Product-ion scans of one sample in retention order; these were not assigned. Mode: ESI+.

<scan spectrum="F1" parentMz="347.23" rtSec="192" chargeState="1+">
<peak_mz>65.967 96.081 114.091 228.158 289.034 314.042 315.045 317.029 318.030 331.044 332.052 333.056 347.230</peak_mz>
<height>5.52 1.66 20.28 1.90 13.13 23.27 2.26 80.22 12.68 2.42 45.68 6.40 100.00</height>
</scan>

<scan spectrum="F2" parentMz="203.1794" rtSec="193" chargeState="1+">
<peak_mz>67.055 69.070 81.070 83.086 84.960 93.070 95.086 97.102 105.070 107.086 109.101 119.086 121.101 123.117 133.101 134.105 135.117 145.101 147.117 148.120 160.124 161.060 161.132 162.974 175.075 175.148 180.984 203.179</peak_mz>
<height>3.41 11.23 29.64 4.75 28.64 11.33 37.96 3.22 34.84 21.94 39.43 49.41 21.50 9.58 48.02 3.04 4.14 3.46 81.45 12.12 3.19 16.78 30.32 5.03 3.12 5.53 10.91 100.00</height>
</scan>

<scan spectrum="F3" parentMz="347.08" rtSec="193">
<peak_mz>114.091 289.034 314.042 315.046 317.028 318.032 331.044 332.052 333.056 347.076</peak_mz>
<height>8.06 14.55 30.13 4.62 100.00 10.74 2.73 61.18 7.21 83.50</height>
</scan>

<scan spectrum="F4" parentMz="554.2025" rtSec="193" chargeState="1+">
<peak_mz>114.091 333.075 335.094 370.671 384.084 387.069 402.096 417.117 418.120</peak_mz>
<height>12.65 10.32 28.54 3.31 3.77 4.56 6.24 100.00 15.22</height>
</scan>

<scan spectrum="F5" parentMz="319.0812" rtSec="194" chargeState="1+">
<peak_mz>121.028 161.060 171.044 173.059 203.070 204.073 216.041 217.048 231.065 232.068 259.060 277.070 278.074 303.046 319.078</peak_mz>
<height>33.45 3.26 16.28 8.65 100.00 8.64 24.63 2.75 65.87 6.21 4.01 47.17 6.18 3.91 2.37</height>
</scan>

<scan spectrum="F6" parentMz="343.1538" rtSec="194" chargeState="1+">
<peak_mz>169.101 173.096 183.080 184.087 187.111 197.096 198.099 201.091 211.075 215.106 225.090 226.095 227.106 228.078 237.126 243.101 251.142 255.138 261.127 269.153 279.137 280.141 297.148 307.132 315.158 316.162 325.143 343.153</peak_mz>
<height>18.59 4.78 12.39 5.00 5.40 25.39 4.27 8.15 26.12 21.34 100.00 10.67 4.24 4.32 9.21 27.83 11.88 5.91 5.29 7.07 26.03 4.21 10.69 9.41 68.41 7.67 8.12 10.96</height>
</scan>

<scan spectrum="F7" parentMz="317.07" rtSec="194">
<peak_mz>302.041 303.045</peak_mz>
<height>100.00 11.16</height>
</scan>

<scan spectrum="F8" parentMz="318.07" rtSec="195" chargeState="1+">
<peak_mz>121.028 171.044 173.060 203.070 216.041 231.065 277.070 302.042 303.045 304.047 318.068</peak_mz>
<height>11.55 5.46 2.76 33.35 8.50 23.50 16.94 100.00 29.66 3.20 22.58</height>
</scan>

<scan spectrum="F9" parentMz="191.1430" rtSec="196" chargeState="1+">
<peak_mz>61.011 67.055 69.070 71.050 81.070 85.065 91.054 93.070 95.086 97.065 105.070 105.963 107.086 109.101 119.086 121.065 121.101 123.080 131.085 133.101 135.080 145.101 147.117 149.132 150.951 158.108 173.132 191.143</peak_mz>
<height>12.07 17.27 9.42 50.44 9.90 23.46 12.89 14.92 19.18 15.00 28.34 19.10 96.39 84.23 13.22 10.55 82.62 23.49 49.15 42.82 22.56 16.91 33.54 26.27 10.28 10.95 71.78 100.00</height>
</scan>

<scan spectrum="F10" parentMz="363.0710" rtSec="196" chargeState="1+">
<peak_mz>121.028 122.031 183.029 219.065 220.068 232.037 247.060 303.049</peak_mz>
<height>40.87 2.18 2.22 100.00 7.73 2.46 15.84 4.48</height>
</scan>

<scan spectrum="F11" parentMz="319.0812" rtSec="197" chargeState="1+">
<peak_mz>121.028 161.060 171.044 173.059 175.075 203.070 204.073 216.041 217.046 231.065 232.068 259.059 277.070 278.073 303.044</peak_mz>
<height>36.04 3.76 18.26 8.73 2.89 100.00 9.49 25.17 3.41 66.55 6.97 3.62 50.63 5.05 2.28</height>
</scan>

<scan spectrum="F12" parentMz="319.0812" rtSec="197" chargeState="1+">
<peak_mz>121.028 122.032 160.052 161.059 171.044 172.047 173.059 175.075 203.070 204.073 216.041 217.045 231.065 232.068 244.036 259.059 277.070 278.073</peak_mz>
<height>37.45 3.85 3.96 4.38 18.02 2.76 8.78 3.31 100.00 22.81 24.04 5.67 59.23 14.22 2.03 4.05 41.70 11.18</height>
</scan>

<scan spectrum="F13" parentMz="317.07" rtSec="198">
<peak_mz>302.042 303.044</peak_mz>
<height>100.00 9.97</height>
</scan>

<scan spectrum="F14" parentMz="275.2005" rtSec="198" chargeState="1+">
<peak_mz>55.055 67.055 69.070 79.055 81.070 83.086 91.055 93.070 95.086 105.070 107.086 109.101 117.070 119.086 121.101 131.086 133.101 135.080 145.101 147.117 149.096 159.117 161.132 163.111 173.133 202.086 257.189 275.200</peak_mz>
<height>21.15 25.78 19.31 18.33 34.79 18.53 38.67 32.20 29.15 65.87 33.98 16.11 10.75 68.95 22.05 25.71 100.00 11.14 32.08 68.07 20.42 25.44 19.62 13.31 10.41 10.24 16.00 98.97</height>
</scan>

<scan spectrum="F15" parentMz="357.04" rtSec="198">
<peak_mz>135.044 182.021 195.029 200.032 213.039 243.065 255.064 265.050 269.080 271.060 283.059 286.084 293.044 296.067 299.055 311.055 312.061 313.069 314.078 315.082 323.055 324.062 325.066 327.050 341.065 342.073 343.077</peak_mz>
<height>23.70 4.99 15.53 5.11 10.47 2.75 2.83 3.10 3.24 4.03 7.16 5.57 7.81 6.91 12.64 18.11 5.33 10.54 68.98 6.11 14.13 43.69 6.95 16.22 77.99 100.00 11.63</height>
</scan>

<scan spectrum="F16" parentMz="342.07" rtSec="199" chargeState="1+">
<peak_mz>57.070 65.914 81.070 95.086 114.092 131.049 149.096 173.018 197.096 212.083 218.868 225.091 243.065 243.102 262.736 271.249 291.099 313.070 314.074 315.160 327.049 342.069</peak_mz>
<height>4.69 4.80 4.10 4.82 14.33 5.54 3.68 3.81 5.87 6.43 4.88 6.28 100.00 4.08 4.39 3.83 4.65 7.77 4.45 5.08 6.04 6.53</height>
</scan>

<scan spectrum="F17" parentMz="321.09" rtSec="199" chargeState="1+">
<peak_mz>121.028 122.032 161.058 162.063 171.044 172.047 173.061 174.063 176.079 203.070 204.074 205.076 216.042 217.045 218.048 231.065 232.068 233.071 260.062 277.070 278.074 279.076</peak_mz>
<height>28.08 20.61 3.48 4.01 8.95 15.66 3.20 6.98 2.85 41.38 100.00 14.87 10.02 24.73 4.64 20.50 63.87 13.11 4.58 8.51 48.12 11.49</height>
</scan>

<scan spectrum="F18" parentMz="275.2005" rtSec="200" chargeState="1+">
<peak_mz>55.055 67.055 69.070 79.055 81.070 83.086 91.055 93.070 95.086 105.070 107.086 109.101 119.086 121.029 121.101 131.086 133.101 134.105 145.101 147.117 149.096 159.117 161.132 163.112 203.070 216.041 231.065 275.200</peak_mz>
<height>19.26 30.66 22.68 23.74 42.09 17.18 42.65 36.77 31.20 79.69 38.38 20.45 67.19 18.63 23.12 25.51 100.00 17.08 30.69 58.35 17.38 20.61 14.32 16.36 51.95 13.39 33.28 71.68</height>
</scan>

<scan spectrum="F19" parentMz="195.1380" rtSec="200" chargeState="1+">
<peak_mz>55.055 61.011 67.055 69.070 79.055 81.034 81.070 83.050 83.086 90.948 91.055 93.070 95.086 97.065 105.070 107.086 117.070 118.925 121.065 121.101 131.085 133.101 135.117 149.133 151.959 159.117 177.127 195.138</peak_mz>
<height>12.56 10.93 46.46 20.98 28.86 18.18 100.00 9.68 13.99 16.14 27.61 64.99 40.28 16.47 10.93 33.81 14.98 16.74 9.68 14.10 15.60 42.46 57.47 25.12 10.20 22.42 16.69 29.27</height>
</scan>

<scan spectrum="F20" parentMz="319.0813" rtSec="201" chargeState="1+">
<peak_mz>121.028 122.032 160.052 161.059 171.044 173.059 175.075 203.070 204.074 216.042 217.047 231.065 232.068 259.060 277.070 278.074</peak_mz>
<height>36.25 2.37 2.59 3.06 16.54 6.96 3.63 100.00 7.14 24.74 2.81 66.41 6.14 7.87 44.75 4.97</height>
</scan>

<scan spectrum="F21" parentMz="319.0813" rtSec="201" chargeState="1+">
<peak_mz>121.028 122.032 160.051 161.059 171.044 172.047 173.060 175.075 203.070 204.073 216.042 217.046 231.065 232.068 259.060 277.070 278.074</peak_mz>
<height>36.57 4.87 2.98 4.63 17.63 3.73 7.70 3.16 100.00 22.62 24.46 5.81 59.62 15.97 4.38 39.36 11.94</height>
</scan>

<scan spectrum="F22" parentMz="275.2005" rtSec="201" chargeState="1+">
<peak_mz>55.055 67.055 69.070 79.055 81.070 83.086 91.055 93.070 95.086 105.070 107.086 109.102 117.070 119.086 121.101 131.085 133.101 135.080 135.117 145.101 147.117 149.096 159.116 161.132 163.111 173.133 257.190 275.200</peak_mz>
<height>18.41 24.84 17.27 23.25 41.24 13.55 38.77 33.30 32.79 72.75 33.35 16.28 13.68 72.22 19.18 24.61 100.00 10.39 11.96 28.59 63.57 15.76 21.47 17.08 14.98 12.49 12.60 89.45</height>
</scan>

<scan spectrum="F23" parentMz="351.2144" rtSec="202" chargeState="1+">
<peak_mz>67.055 81.070 93.070 105.070 109.101 119.086 133.101 135.079 161.133 184.135 185.220 351.214</peak_mz>
<height>2.78 3.73 3.68 3.54 3.73 2.68 3.48 2.59 2.54 2.11 2.22 100.00</height>
</scan>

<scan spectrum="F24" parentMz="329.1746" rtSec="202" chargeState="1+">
<peak_mz>95.086 107.086 119.086 159.080 185.096 187.075 191.070 197.096 199.075 199.112 207.117 209.096 211.111 223.112 225.091 227.070 227.105 237.127 241.086 243.101 265.158 266.161 267.174 283.169 293.153 301.179 311.164 329.174</peak_mz>
<height>15.83 29.54 19.21 28.12 55.76 20.58 28.59 62.21 16.66 20.04 16.32 21.18 28.93 27.71 55.22 32.54 14.72 23.74 17.19 28.93 100.00 14.59 26.22 34.13 47.90 33.59 64.16 16.97</height>
</scan>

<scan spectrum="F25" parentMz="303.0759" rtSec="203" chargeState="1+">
<peak_mz>286.045 287.050 288.052 289.055 303.076</peak_mz>
<height>10.68 100.00 29.59 2.00 24.16</height>
</scan>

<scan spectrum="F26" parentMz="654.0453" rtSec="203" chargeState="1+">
<peak_mz>65.047 114.091 384.144 568.008 596.004 597.009 611.027 612.030 638.014 639.023 640.029 654.045</peak_mz>
<height>2.64 4.44 2.31 8.30 22.68 11.44 100.00 21.51 3.24 3.96 11.85 25.54</height>
</scan>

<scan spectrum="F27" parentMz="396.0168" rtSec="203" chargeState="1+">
<peak_mz>96.081 98.097 99.100 114.091 182.154 311.117 312.120 343.961 354.987 371.956 373.000 374.003 375.987 391.011 392.013</peak_mz>
<height>2.15 53.47 4.30 4.67 8.94 26.59 6.35 2.59 4.88 13.92 100.00 16.04 13.15 37.40 4.68</height>
</scan>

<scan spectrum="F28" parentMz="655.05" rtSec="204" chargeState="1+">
<peak_mz>60.045 114.091 373.001 384.145 385.147 391.011 568.007 569.013 596.003 597.009 598.012 611.027 612.030 613.036 639.019 640.027 641.026 655.049</peak_mz>
<height>2.05 8.42 5.93 5.61 2.01 2.23 14.22 4.62 32.06 29.66 4.72 100.00 58.79 8.22 5.18 30.40 6.93 18.55</height>
</scan>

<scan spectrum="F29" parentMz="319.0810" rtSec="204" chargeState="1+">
<peak_mz>121.029 160.052 171.044 173.060 203.070 204.073 216.042 231.065 232.069 259.060 277.071 278.074</peak_mz>
<height>32.08 3.62 18.01 6.34 100.00 10.89 23.41 66.02 5.59 3.77 44.09 4.90</height>
</scan>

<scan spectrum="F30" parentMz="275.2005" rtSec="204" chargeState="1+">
<peak_mz>55.055 67.055 69.070 79.055 81.070 83.086 91.055 93.070 95.086 105.070 106.073 107.049 107.086 109.101 119.086 120.089 121.101 131.085 133.101 134.104 135.117 145.101 147.117 148.120 149.096 159.117 161.133 275.200</peak_mz>
<height>29.88 36.57 37.35 31.67 63.43 18.71 54.83 47.24 45.53 91.80 16.27 16.10 37.33 19.31 94.43 20.97 29.98 32.06 100.00 25.46 15.64 34.03 84.86 26.51 17.52 26.56 16.28 86.67</height>
</scan>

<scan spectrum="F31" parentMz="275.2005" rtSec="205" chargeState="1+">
<peak_mz>55.055 67.055 69.070 79.055 81.070 83.086 91.055 93.070 95.086 105.070 107.049 107.086 109.101 117.070 119.086 121.101 131.086 133.101 135.117 145.101 147.117 149.096 159.117 161.132 163.112 173.132 257.190 275.200</peak_mz>
<height>18.25 25.68 25.78 23.40 42.97 14.77 45.83 33.15 37.35 68.75 14.76 30.10 16.20 13.76 80.42 23.21 24.89 91.11 14.33 30.18 72.51 18.88 26.03 22.17 13.67 13.33 14.86 100.00</height>
</scan>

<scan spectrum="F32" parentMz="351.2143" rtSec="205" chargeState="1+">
<peak_mz>81.071 83.086 93.070 173.004 195.099 235.088 293.161 333.198 351.214</peak_mz>
<height>2.37 3.14 3.58 2.29 3.65 2.58 2.63 3.15 100.00</height>
</scan>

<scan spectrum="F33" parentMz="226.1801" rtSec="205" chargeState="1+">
<peak_mz>55.055 57.071 67.055 69.070 71.086 81.070 83.086 93.070 95.086 97.065 97.101 100.076 107.086 109.101 111.081 114.091 121.101 124.112 135.117 138.128 159.020 163.148 168.025 173.133 180.174 181.159 182.023 226.180</peak_mz>
<height>16.63 17.64 18.99 28.76 12.60 58.84 67.53 21.46 50.78 18.84 40.41 13.05 38.06 9.83 16.03 12.56 33.62 13.94 10.81 10.42 9.60 53.08 9.23 12.70 100.00 13.49 10.99 29.25</height>
</scan>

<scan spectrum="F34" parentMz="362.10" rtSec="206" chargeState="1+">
<peak_mz>300.062 303.050 310.047 311.054 313.034 314.038 327.050 328.057 329.061 331.045 332.048 333.050 345.060 346.068 347.071 362.095</peak_mz>
<height>2.20 5.57 2.13 3.33 6.38 2.11 5.18 14.83 5.57 100.00 34.08 4.02 9.35 32.52 11.86 17.36</height>
</scan>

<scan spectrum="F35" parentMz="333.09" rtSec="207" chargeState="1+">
<peak_mz>270.050 271.055 272.058 273.039 274.043 275.045 281.044 282.048 283.050 287.051 288.056 298.044 299.050 300.053 301.028 302.037 303.039 315.049 316.053 317.060 318.063 319.066 333.087</peak_mz>
<height>2.82 11.07 2.45 3.65 21.24 5.44 4.25 33.10 9.68 2.85 2.00 25.03 83.74 29.37 2.44 26.86 10.18 4.42 83.87 100.00 32.44 2.77 56.11</height>
</scan>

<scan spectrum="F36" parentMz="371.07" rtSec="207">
<peak_mz>273.039 281.044 287.054 288.059 297.039 298.047 299.052 301.034 314.024 315.016 315.050 316.057 317.060 321.036 331.081 332.084 336.009 337.025 343.077 344.031 369.025 371.075</peak_mz>
<height>7.21 9.83 16.64 2.23 4.28 21.94 4.01 3.49 3.03 2.87 43.36 32.50 9.06 2.01 100.00 24.10 2.39 3.32 2.17 2.41 3.01 3.41</height>
</scan>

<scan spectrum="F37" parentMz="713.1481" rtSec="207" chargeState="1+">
<peak_mz>267.068 353.028 368.048 383.073 403.011 585.013 600.035 610.018 613.004 618.049 625.042 628.030 638.013 640.015 641.000 643.054 646.037 653.032 654.023 655.027 656.025 668.996 671.050 683.011 684.019 685.016 698.042 699.043</peak_mz>
<height>3.20 8.59 5.32 14.49 2.89 3.64 38.65 7.16 13.65 10.30 6.58 100.00 3.71 3.11 9.50 28.54 3.78 8.39 6.02 6.15 66.21 7.43 22.75 7.60 74.17 2.67 14.65 55.57</height>
</scan>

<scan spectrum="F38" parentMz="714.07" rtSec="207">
<peak_mz>383.072 384.998 600.035 601.037 610.019 613.005 614.012 618.049 628.030 629.034 638.011 641.004 642.006 643.052 644.054 653.036 656.024 657.027 668.993 670.004 671.046 683.018 684.018 685.024 698.038 699.042 700.046 714.069</peak_mz>
<height>7.31 5.36 44.26 8.01 6.67 17.44 9.72 10.80 100.00 27.08 7.75 8.80 17.53 29.57 5.42 7.10 65.72 30.30 7.21 11.97 29.59 5.89 69.29 50.24 14.26 55.22 28.12 11.11</height>
</scan>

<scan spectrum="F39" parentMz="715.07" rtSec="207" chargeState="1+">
<peak_mz>385.000 586.017 600.033 601.037 610.019 613.002 614.015 618.049 628.030 629.033 630.033 641.005 642.008 643.058 644.055 656.024 657.027 658.033 670.005 671.045 672.051 684.018 685.023 686.027 698.028 699.041 700.048 701.051</peak_mz>
<height>6.76 8.91 29.27 18.01 7.21 11.25 20.92 6.95 73.63 46.26 7.93 7.17 47.73 20.45 19.81 43.07 64.79 14.06 25.07 13.71 16.28 48.80 100.00 21.19 8.34 34.86 65.62 16.82</height>
</scan>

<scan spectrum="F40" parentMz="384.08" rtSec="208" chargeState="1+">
<peak_mz>61.911 114.091 130.071 162.998 173.840 331.045 349.196 353.026 354.030 368.048 369.053</peak_mz>
<height>3.78 3.74 3.26 3.07 3.13 5.35 6.59 100.00 30.22 7.63 5.68</height>
</scan>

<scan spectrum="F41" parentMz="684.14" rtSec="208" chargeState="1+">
<peak_mz>338.039 353.062 354.066 597.088 598.088 612.046 625.079 627.072 641.079 653.074 654.076 655.069 669.082 670.089</peak_mz>
<height>3.05 12.95 2.47 2.73 2.22 4.66 2.39 37.57 2.41 6.91 7.28 21.62 8.74 100.00</height>
</scan>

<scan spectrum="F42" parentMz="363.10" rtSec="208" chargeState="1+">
<peak_mz>301.066 304.053 311.051 312.058 314.038 328.054 329.061 330.064 331.044 332.048 333.050 346.065 347.072 348.074 363.098</peak_mz>
<height>2.23 5.39 2.26 2.95 6.59 6.63 14.95 4.06 11.98 100.00 28.59 12.38 35.08 9.76 14.50</height>
</scan>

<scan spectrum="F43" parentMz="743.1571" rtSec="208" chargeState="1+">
<peak_mz>67.006 114.968 229.794 287.687 322.689 353.028 368.050 383.072 399.990 416.964 446.395 625.005 630.043 648.060 652.995 658.038 668.022 671.015 683.043 686.039 696.017 698.014 699.012 711.044 713.025 714.029 728.046 729.054</peak_mz>
<height>4.76 4.24 7.19 5.29 4.46 10.05 7.51 10.54 5.42 17.77 4.54 6.38 6.65 16.14 8.84 6.46 24.41 38.21 28.54 38.40 25.78 5.03 31.23 8.31 7.76 100.00 7.06 37.43</height>
</scan>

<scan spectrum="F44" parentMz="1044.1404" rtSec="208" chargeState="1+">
<peak_mz>600.035 601.039 610.023 613.006 618.049 625.044 628.030 629.034 638.017 641.005 643.054 644.058 646.040 653.036 656.025 657.029 668.995 671.049 672.054 681.032 683.098 684.016 685.021 698.036 699.044 700.048 714.067 715.068</peak_mz>
<height>8.66 2.08 2.57 3.05 3.71 3.34 34.18 6.07 2.52 2.39 18.53 3.67 3.56 7.25 32.45 8.09 2.89 24.61 5.17 2.66 7.84 50.59 17.25 11.10 100.00 33.01 44.63 9.73</height>
</scan>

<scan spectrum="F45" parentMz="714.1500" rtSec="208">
<peak_mz>386.982 585.008 586.016 600.036 601.036 610.021 611.023 613.006 614.013 618.039 628.031 629.035 638.014 640.997 642.002 643.055 644.056 653.037 656.026 657.030 670.000 671.046 672.052 684.021 685.026 698.031 699.042 700.045</peak_mz>
<height>3.59 3.64 3.65 41.97 9.16 4.81 3.70 16.87 11.67 8.92 100.00 36.35 4.87 9.60 23.86 28.37 4.75 9.54 62.70 35.57 12.92 26.90 5.11 67.72 55.81 11.66 54.98 38.26</height>
</scan>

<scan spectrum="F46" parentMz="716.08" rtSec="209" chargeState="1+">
<peak_mz>63.979 189.006 403.968 586.019 601.038 614.012 615.015 616.016 628.024 629.035 630.037 631.044 642.010 643.012 644.057 657.030 658.035 659.032 670.005 671.006 672.055 684.019 685.026 686.030 687.031 700.047 701.053 702.051</peak_mz>
<height>31.64 12.88 28.08 9.38 20.56 35.82 13.38 5.05 11.15 58.40 26.32 8.67 46.34 22.33 10.30 72.31 38.40 8.98 28.44 18.20 8.40 12.06 100.00 67.29 34.67 67.53 40.89 5.01</height>
</scan>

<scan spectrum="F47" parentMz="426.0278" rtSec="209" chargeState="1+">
<peak_mz>342.991 352.976 358.986 368.971 369.977 373.969 375.987 385.000 386.982 387.989 388.994 400.962 401.968 402.971 403.012 404.015 405.999 407.002 412.995 416.991 417.994 421.022 422.025</peak_mz>
<height>2.36 2.21 2.32 2.35 2.27 3.32 2.74 8.62 4.53 8.76 4.98 2.28 37.92 4.24 100.00 14.48 31.25 4.15 5.25 30.47 4.73 29.88 4.20</height>
</scan>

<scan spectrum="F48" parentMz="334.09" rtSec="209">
<peak_mz>191.070 271.054 272.058 274.043 275.045 276.047 281.044 282.048 283.050 284.053 288.053 298.047 299.047 300.053 301.056 302.033 303.040 304.042 316.053 317.056 318.063 319.066 334.090</peak_mz>
<height>2.29 3.32 9.60 5.50 20.45 2.95 5.10 3.49 31.43 5.42 2.23 8.64 26.30 85.48 19.55 3.33 27.38 6.23 5.44 93.07 100.00 20.52 36.78</height>
</scan>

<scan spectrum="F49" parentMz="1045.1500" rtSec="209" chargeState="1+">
<peak_mz>600.038 601.036 613.008 618.043 625.034 628.032 629.036 641.005 642.006 643.056 644.057 646.039 653.037 656.026 657.030 670.007 671.050 672.050 682.033 684.018 685.022 686.029 698.039 699.044 700.048 701.052 714.067 715.070</peak_mz>
<height>12.28 5.40 5.31 5.22 3.74 35.25 20.28 3.82 4.00 20.81 11.66 4.20 8.89 39.72 23.11 3.84 24.29 17.05 4.86 55.03 43.73 8.01 9.79 100.00 78.76 12.31 41.09 26.03</height>
</scan>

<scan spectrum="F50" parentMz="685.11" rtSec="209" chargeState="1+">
<peak_mz>612.048 627.072 628.079 654.076 655.069 656.066 669.080 670.091 671.094 685.113</peak_mz>
<height>4.67 37.06 9.27 3.18 25.12 4.80 10.55 100.00 19.85 24.23</height>
</scan>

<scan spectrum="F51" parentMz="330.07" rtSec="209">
<peak_mz>121.028 270.052 273.039 281.045 286.047 297.040 298.047 299.055 301.034 315.050 316.058</peak_mz>
<height>2.31 9.69 20.01 38.13 2.91 21.22 94.29 3.20 31.47 90.97 100.00</height>
</scan>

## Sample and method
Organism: Euphorbiaceae
Mass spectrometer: Q-Exactive Plus
Preparation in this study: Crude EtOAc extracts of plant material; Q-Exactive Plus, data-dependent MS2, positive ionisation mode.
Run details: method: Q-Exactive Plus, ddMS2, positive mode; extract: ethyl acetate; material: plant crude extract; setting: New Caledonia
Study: New Caledonian Euphorbiaceae part1
Tags: euphorbiaceae, new-caledonia
